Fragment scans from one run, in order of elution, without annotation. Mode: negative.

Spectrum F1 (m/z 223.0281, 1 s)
strong (>30%): 223.028
weak (<5%): 93.000 149.008 74.989 206.996 97.115 62.046 168.045 53.057

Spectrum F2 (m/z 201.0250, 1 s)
strong (>30%): 59.012
medium (5-30%): 201.025 159.014
weak (<5%): 157.035 158.892 159.893

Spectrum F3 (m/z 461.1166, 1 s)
strong (>30%): 371.066 89.041
medium (5-30%): 281.016 339.004 282.995 445.085 355.035 243.139 235.003
weak (<5%): 326.003

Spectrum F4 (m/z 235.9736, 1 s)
strong (>30%): 59.012
weak (<5%): 206.801 191.984 85.903 115.897 97.994 166.049 101.121

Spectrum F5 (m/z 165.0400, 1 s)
strong (>30%): 149.009
medium (5-30%): 165.040 93.000 74.989
weak (<5%): 138.055 91.021 107.060 115.018

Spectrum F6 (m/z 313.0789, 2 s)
strong (>30%): 91.021
medium (5-30%): 74.989 93.000 85.085

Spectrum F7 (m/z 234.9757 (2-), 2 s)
strong (>30%): 59.012
medium (5-30%): 203.709
weak (<5%): 105.370 69.075 102.563 72.145 58.307 55.901

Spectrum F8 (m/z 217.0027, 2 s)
strong (>30%): 59.012 174.992
medium (5-30%): 217.002
weak (<5%): 132.980 85.026

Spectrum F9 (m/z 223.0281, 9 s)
strong (>30%): 223.028
weak (<5%): 93.000 149.009 74.989 206.996 180.965 59.012

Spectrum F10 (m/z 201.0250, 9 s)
strong (>30%): 59.012
medium (5-30%): 201.025
weak (<5%): 159.014 157.035 158.893 159.893

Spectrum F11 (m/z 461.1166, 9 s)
strong (>30%): 371.066 89.041
medium (5-30%): 281.016 339.004 282.996 445.084 355.031 357.010
weak (<5%): 123.902 115.069

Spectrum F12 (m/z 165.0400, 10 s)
strong (>30%): 149.009 75.007 165.040
medium (5-30%): 59.012
weak (<5%): 93.000 91.021 129.018 147.028 72.992 87.007

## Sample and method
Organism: Homo sapiens
MS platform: Thermo Scientific Q Exactive Orbitrap
This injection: time: 1 month after transplantation; clinical group: secondary progressive multiple sclerosis; method: lipidomics negative mode; treatment: intracerebroventricular transplantation of allogeneic neural stem cells; material: cerebrospinal fluid; time group: FU1
Title: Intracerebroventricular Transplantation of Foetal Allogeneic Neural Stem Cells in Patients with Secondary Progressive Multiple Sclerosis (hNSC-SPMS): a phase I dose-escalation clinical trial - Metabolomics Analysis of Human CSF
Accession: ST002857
